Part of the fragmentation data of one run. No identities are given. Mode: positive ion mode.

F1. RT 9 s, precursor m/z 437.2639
256.9648:100; 437.2624:95; 376.9958:42; 377.0752:42; 195.0386:39; 355.0707:29; 272.8998:26; 374.9717:24; 332.9216:23; 375.0113:18; 316.9957:17; 314.9897:17; 274.9741:16; 254.8839:15; 230.9104:14; 377.0286:12; 317.9822:11; 59.0668:10; 376.9067:6; 315.0034:6

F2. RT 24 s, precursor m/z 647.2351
647.2369:100; 482.9249:40; 629.2330:38; 466.9490:36; 548.9465:33; 302.9459:32; 300.9491:29; 318.9182:23; 136.9410:22; 220.9409:20; 546.9492:20; 301.0491:17; 384.9491:17; 548.7831:16; 316.9204:16; 218.9434:16; 464.9527:14; 299.0451:14; 138.9396:12; 529.2051:11; 352.9501:11; 468.1777:11; 292.8763:11; 565.0461:11; 548.9093:10; 564.9396:10; 234.9170:10; 442.1645:10; 236.9160:9; 299.1374:9; 315.1363:9; 302.9056:9; 284.9748:9; 205.0940:8; 448.9819:8; 466.9961:8

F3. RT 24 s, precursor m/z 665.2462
665.2466:100; 315.1359:30; 647.2319:27; 587.2216:25; 629.2317:19; 529.2083:19; 484.9297:13; 333.1069:13; 443.1422:12; 315.1000:11; 547.2221:7; 648.2255:7; 511.2015:7; 530.1954:6; 566.9971:6; 320.9325:5; 528.2065:5; 425.1444:5; 233.0919:5; 566.9404:4; 298.1067:4; 333.1245:4; 567.1930:4; 443.1597:4; 188.0676:4; 605.2470:4; 294.8739:3; 501.0156:3; 220.9468:3; 484.9800:3; 234.9217:3; 566.9036:3; 299.1413:3; 271.1218:3; 605.2144:3; 387.1034:3

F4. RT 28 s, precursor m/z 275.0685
275.0674:100; 94.9299:37; 176.8750:15; 196.9579:9; 176.9307:6; 136.9494:4; 192.9714:3; 192.9068:3; 240.1287:3; 78.9575:2; 176.9370:2; 176.9946:2

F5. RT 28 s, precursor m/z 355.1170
355.1169:100; 338.0931:67; 294.9308:28; 272.9460:26; 337.0912:16; 257.0039:14; 295.1317:14; 270.9473:12; 295.0045:11; 294.9871:11; 160.0607:10; 298.9816:8; 265.0197:8; 256.9406:8; 247.0902:7; 201.0841:7; 143.0842:6; 296.1346:4; 157.0973:1; 142.0734:1

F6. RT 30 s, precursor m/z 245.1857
245.1866:100; 85.0416:25; 142.1222:15; 143.1087:15; 185.1270:12; 55.0581:6; 87.0593:4; 60.0453:4; 71.0847:4; 99.0845:3; 97.0496:3; 215.0778:3; 114.1291:3; 61.0438:2; 143.9936:2; 136.0392:2; 69.0744:2; 89.0342:2; 107.0924:2; 99.0805:2; 168.1052:1; 142.1620:1; 102.9718:1; 69.0357:1; 83.0490:1; 185.1498:1; 107.0863:1

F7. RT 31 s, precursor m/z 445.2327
445.2333:100; 251.0990:33; 59.0632:25; 404.0754:10; 427.1507:4; 403.0776:4; 404.1199:2; 195.0357:2; 283.0519:1

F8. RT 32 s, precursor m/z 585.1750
585.1755:100; 299.1396:43; 423.0954:10; 298.1236:7; 381.0832:6; 567.1567:4; 297.1262:4; 271.1473:4; 567.2452:3; 525.1378:3; 355.0708:3; 269.1270:2; 463.2158:2; 525.0957:2; 452.2234:2; 298.1390:1

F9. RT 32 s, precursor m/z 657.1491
621.2155:100; 657.1487:18; 299.1540:6

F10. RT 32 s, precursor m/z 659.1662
659.1656:100; 621.2104:36; 599.2600:19; 599.0898:13; 623.2143:10; 621.2378:10; 452.0195:6; 453.1439:4

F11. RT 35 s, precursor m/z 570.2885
195.0358:100; 570.2881:63; 116.9685:15; 134.9784:3

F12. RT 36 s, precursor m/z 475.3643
475.3655:100; 376.2577:84; 415.2107:39; 100.1132:11; 433.2159:9; 195.0354:6; 414.9562:6; 414.2068:5; 289.1848:3; 421.3164:3; 414.2188:3; 302.1842:2; 292.2014:2; 434.1657:2; 415.2374:2; 411.2563:2; 355.0705:2

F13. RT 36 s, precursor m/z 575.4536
575.4521:100; 142.1589:42; 200.1992:32; 376.2595:24; 515.2974:3; 195.0373:2; 497.2557:2; 199.1435:2; 200.1530:1; 530.1810:1; 515.2653:1

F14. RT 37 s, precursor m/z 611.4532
611.4560:100; 376.2604:63; 219.1744:46; 356.0718:8; 195.0340:7; 376.2916:5; 302.1891:4; 398.2434:2; 219.1948:2; 507.1628:2

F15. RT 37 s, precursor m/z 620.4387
245.1858:100; 620.4420:81; 414.2071:21; 576.2286:9; 519.3158:5; 352.0706:5; 383.9742:4; 414.2324:2

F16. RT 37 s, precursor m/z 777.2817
583.2550:100; 777.2806:20; 398.2404:14; 297.1221:4

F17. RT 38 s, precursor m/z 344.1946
59.0634:100; 85.0294:92; 285.2052:65; 327.0884:61; 201.0531:52; 344.1953:35; 59.0746:28; 98.9854:23; 179.0974:23; 251.0051:20; 115.0534:18; 60.0871:16; 59.0854:16; 144.1052:15; 57.0368:13; 201.0684:12; 327.0010:12; 286.1411:11

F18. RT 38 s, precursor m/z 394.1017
377.2629:100; 376.2591:96; 302.1850:6; 303.1914:5; 276.1769:3; 376.0726:3; 293.1884:3; 232.9858:3; 377.0616:2; 292.2036:2; 275.1751:2; 294.1845:2; 359.2640:2

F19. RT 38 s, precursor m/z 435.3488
376.2599:100; 229.0022:21; 59.0640:12; 183.0422:11; 165.0314:7; 379.1074:6; 302.1838:4; 117.0098:4; 293.1868:3; 147.0199:3; 292.2004:2; 159.0208:2; 60.0682:2

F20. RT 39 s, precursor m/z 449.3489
449.3481:100; 376.2618:78; 393.1034:55; 337.0215:46; 74.0981:25; 195.0361:23; 116.9734:11

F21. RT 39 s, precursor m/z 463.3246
463.3282:100; 376.2592:97; 195.0360:28; 445.3265:24; 421.9263:23; 403.0814:15; 88.0767:10; 292.1998:8; 147.0659:8; 269.1640:5; 407.1057:5; 384.9680:3

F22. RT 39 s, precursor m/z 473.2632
473.2638:100; 59.0653:30; 195.0370:18; 279.0917:18; 116.9706:4; 390.9744:3; 413.1137:3; 432.1813:2; 431.1790:2; 413.0951:2; 59.0881:2; 236.9389:1; 413.0392:1

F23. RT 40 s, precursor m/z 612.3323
237.0824:100; 195.0362:36; 612.3295:27; 116.9693:8; 418.2090:5; 134.9817:4; 584.2323:4; 357.0717:3; 377.2616:3; 418.1651:2; 487.1664:2; 376.2552:2

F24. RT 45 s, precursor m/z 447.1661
447.1695:100; 391.1047:76; 353.1888:33; 335.0448:21; 411.3192:15; 331.1245:15; 195.0414:14; 387.2010:14; 405.9556:12; 165.0309:11; 297.1250:10; 175.0128:10; 253.0861:8; 386.9022:7; 429.3354:6; 387.1060:6; 371.0523:6; 387.1801:3; 335.0289:3; 429.0132:3; 59.0645:2; 159.1203:2; 116.9746:2

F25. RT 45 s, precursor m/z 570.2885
195.0359:100; 570.2872:78; 116.9681:13; 376.2642:3; 134.9798:2

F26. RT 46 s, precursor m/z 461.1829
461.1875:100; 405.1222:89; 349.0595:16; 405.1540:11; 195.0362:6; 400.9689:6

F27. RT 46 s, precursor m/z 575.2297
558.1998:100; 502.1370:66; 575.2276:18; 446.0752:12; 456.0949:4; 370.0458:4; 323.9998:2

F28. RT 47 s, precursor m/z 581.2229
195.0365:100; 581.2266:79; 116.9688:12; 295.1095:6; 537.2544:4; 134.9806:3; 463.2161:3; 253.0963:3; 297.1262:3; 522.2249:2

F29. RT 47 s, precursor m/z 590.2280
590.2264:100; 534.1681:21; 369.1801:11; 313.1197:9; 181.0262:5; 257.0550:2; 369.2032:2; 395.0837:2; 201.0485:2; 488.1166:2; 228.0405:2; 227.0413:2; 396.0772:2; 396.1084:2; 544.1962:2; 290.0830:1; 175.0185:1; 195.0360:1; 488.1458:1; 544.1777:1; 189.0310:1; 222.0497:1; 83.0501:1

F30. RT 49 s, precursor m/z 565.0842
371.0541:100; 195.0359:31; 329.0066:16; 565.0815:9; 310.9952:6; 268.9505:5; 116.9686:4; 353.0437:3

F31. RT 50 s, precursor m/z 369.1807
313.1208:100; 369.1838:69; 257.0553:16; 83.0521:15; 175.0154:12; 121.0672:6; 195.0320:2

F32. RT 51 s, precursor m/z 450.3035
450.3027:100; 409.1724:82; 394.0911:67; 338.0320:37; 337.0228:33; 370.2921:16; 433.1554:15; 394.1178:14; 227.1266:8; 393.0865:8; 163.0172:5

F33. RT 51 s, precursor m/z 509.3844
393.0858:100; 449.1475:89; 337.0246:32; 509.3794:15; 195.0356:11; 450.1693:3; 448.9918:3; 474.3614:2; 491.3644:2

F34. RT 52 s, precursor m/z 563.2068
195.0359:100; 563.2083:29; 116.9697:11; 502.9971:5; 193.0180:5; 371.0561:4; 369.0421:3; 395.0677:2

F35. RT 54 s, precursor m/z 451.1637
451.1631:100; 395.1020:46; 331.1308:44; 377.0901:17; 387.1936:16; 175.0163:13; 321.0299:10; 390.9686:9; 433.1495:9; 433.1688:7; 147.0187:7; 117.0139:5; 377.1049:5; 165.0376:4; 231.0895:4; 339.0586:3; 165.0248:3; 304.8790:2; 227.0417:2

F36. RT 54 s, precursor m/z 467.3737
450.1534:100; 394.0906:85; 467.3668:55; 407.1675:55; 351.0906:43; 338.0241:38; 413.3482:32; 431.3576:28; 421.3440:28; 291.2300:25; 449.3635:23; 403.3612:20; 337.0217:17; 450.2187:16; 393.0833:14; 291.2589:12; 175.0186:12; 269.2241:12; 407.1430:11; 389.3469:11; 305.2399:10; 413.3349:7; 195.0331:6; 135.1161:6; 315.2847:5; 432.3616:4; 385.2863:4; 273.0181:3; 251.0988:3

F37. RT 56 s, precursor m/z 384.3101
384.3073:100; 331.2609:72; 349.2709:31; 367.2901:10; 85.0295:9; 367.2701:8; 313.2552:6; 325.2336:5; 247.2046:4; 159.1194:3; 349.2998:3; 271.2507:3; 243.1658:3; 60.0918:2

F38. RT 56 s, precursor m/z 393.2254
376.2596:100; 149.0232:28; 195.0347:14; 337.0301:13; 302.1905:12; 279.1613:9; 167.0353:8; 292.1985:8; 393.2217:6; 309.1971:6; 232.9825:5; 275.1695:4; 293.1837:3; 261.1488:3; 227.0470:3; 337.0162:3; 209.1279:3; 116.9710:2; 115.0686:2

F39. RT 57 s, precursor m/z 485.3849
432.3456:100; 404.3629:97; 410.7360:49; 59.0624:37; 467.3662:26; 467.3876:26

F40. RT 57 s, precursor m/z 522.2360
449.1488:100; 393.0866:39; 522.2355:20; 337.0250:11; 505.2297:8; 260.9931:5; 466.1738:4

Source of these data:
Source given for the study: Homo sapiens/Rattus norvegicus
Method: QTOF positive mode
Data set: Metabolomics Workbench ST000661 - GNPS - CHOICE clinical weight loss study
